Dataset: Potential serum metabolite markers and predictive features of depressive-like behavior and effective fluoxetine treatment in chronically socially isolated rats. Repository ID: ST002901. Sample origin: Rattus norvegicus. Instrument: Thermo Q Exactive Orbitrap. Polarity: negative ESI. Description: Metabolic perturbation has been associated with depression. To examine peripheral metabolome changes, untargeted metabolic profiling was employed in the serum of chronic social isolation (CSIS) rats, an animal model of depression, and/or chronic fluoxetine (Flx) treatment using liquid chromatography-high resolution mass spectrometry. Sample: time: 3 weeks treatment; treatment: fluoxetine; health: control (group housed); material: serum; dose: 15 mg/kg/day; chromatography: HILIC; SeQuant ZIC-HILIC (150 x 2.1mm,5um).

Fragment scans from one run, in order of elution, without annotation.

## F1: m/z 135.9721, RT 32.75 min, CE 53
80.158:100 56.641:99 132.244:96

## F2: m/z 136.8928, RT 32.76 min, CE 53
136.893:100 93.055:72 84.018:52

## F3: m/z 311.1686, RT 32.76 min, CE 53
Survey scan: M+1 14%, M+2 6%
183.012:100 311.167:95 119.052:72 181.193:46 96.995:40

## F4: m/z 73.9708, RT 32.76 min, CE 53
68.071:100 66.465:97 62.547:95 69.575:92 62.478:92 60.167:91 52.043:88 50.258:88 63.918:86 68.472:86 69.983:86 59.845:85 59.892:85 65.166:85

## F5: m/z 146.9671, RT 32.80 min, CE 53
61.988:100

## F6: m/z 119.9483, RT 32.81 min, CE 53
61.988:100 91.973:8 101.752:6 60.860:6 57.086:6

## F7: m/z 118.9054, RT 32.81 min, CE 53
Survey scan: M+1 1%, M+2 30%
91.975:100 54.881:82 93.088:76 63.561:76 51.247:71

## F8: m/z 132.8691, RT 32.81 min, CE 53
132.869:100 97.651:31 123.955:30 79.046:29 104.604:29 79.335:29 66.637:29 62.617:27 59.200:26 68.222:25

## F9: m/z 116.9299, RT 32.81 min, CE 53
116.930:100 99.927:84 73.030:42 86.011:17

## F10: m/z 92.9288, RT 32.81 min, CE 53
65.014:100 92.928:65 71.629:52

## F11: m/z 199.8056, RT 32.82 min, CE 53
199.806:100 141.234:98 114.439:97 77.030:92 130.429:92 100.601:91 55.087:79 53.590:65

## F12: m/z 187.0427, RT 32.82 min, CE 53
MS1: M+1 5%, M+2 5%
115.022:100 187.043:66 176.852:31 176.929:31

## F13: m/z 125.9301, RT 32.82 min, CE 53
72.586:100 50.856:86 90.819:85 59.382:79 51.018:72 57.927:72 51.376:70

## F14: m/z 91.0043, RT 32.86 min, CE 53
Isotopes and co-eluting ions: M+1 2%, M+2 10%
88.151:100

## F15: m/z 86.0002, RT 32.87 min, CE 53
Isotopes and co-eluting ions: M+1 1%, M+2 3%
62.095:100 60.533:91 81.299:89 54.730:89 51.484:82

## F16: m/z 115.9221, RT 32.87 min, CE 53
75.653:100 97.790:92 80.655:88 113.324:87 53.480:80

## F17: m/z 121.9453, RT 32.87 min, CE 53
61.988:100 109.120:16 55.407:15

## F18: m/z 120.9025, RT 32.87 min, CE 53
50.658:100 54.972:96 93.509:88 54.429:83 66.029:81 65.458:80

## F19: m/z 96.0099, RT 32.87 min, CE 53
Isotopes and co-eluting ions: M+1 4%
68.014:100 50.003:45

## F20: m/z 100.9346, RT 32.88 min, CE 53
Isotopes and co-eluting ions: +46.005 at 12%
91.976:100 66.294:95 76.580:82 70.655:79 72.827:77

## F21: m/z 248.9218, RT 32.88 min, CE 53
159.691:100 56.106:76 52.487:75 52.965:71

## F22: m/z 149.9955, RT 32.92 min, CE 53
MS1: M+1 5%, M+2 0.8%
149.995:100 106.006:43 71.010:29 122.001:28

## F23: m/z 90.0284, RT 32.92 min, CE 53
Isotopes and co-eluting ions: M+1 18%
90.029:100 60.227:31 76.004:29 63.244:26 56.037:24

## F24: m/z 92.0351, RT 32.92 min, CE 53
92.035:100 51.699:36 79.659:35 75.132:33 89.241:32 54.919:30

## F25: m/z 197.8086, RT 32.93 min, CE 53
162.840:100 197.809:60 158.968:38 59.395:29 60.698:29

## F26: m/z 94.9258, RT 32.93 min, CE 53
94.926:100 69.414:83 90.186:82 79.831:80 53.302:73 58.590:70

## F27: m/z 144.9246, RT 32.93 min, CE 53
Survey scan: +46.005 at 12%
135.230:100 113.748:90 124.251:88 136.581:77 63.027:76 86.994:74 85.980:72 60.681:65

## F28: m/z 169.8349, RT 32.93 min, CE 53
134.866:100 96.613:73 153.832:71 63.721:64 80.358:60 70.221:57 55.688:54 65.684:52

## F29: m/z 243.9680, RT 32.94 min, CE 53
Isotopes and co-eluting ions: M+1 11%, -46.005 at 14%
99.927:100 91.975:50 93.135:37 209.706:36 113.994:35 68.869:34 129.658:33 50.533:33 148.212:32 68.599:29 62.436:28 54.466:26

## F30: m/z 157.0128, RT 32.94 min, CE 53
61.596:100 89.327:97 70.139:83 75.492:82 53.449:74
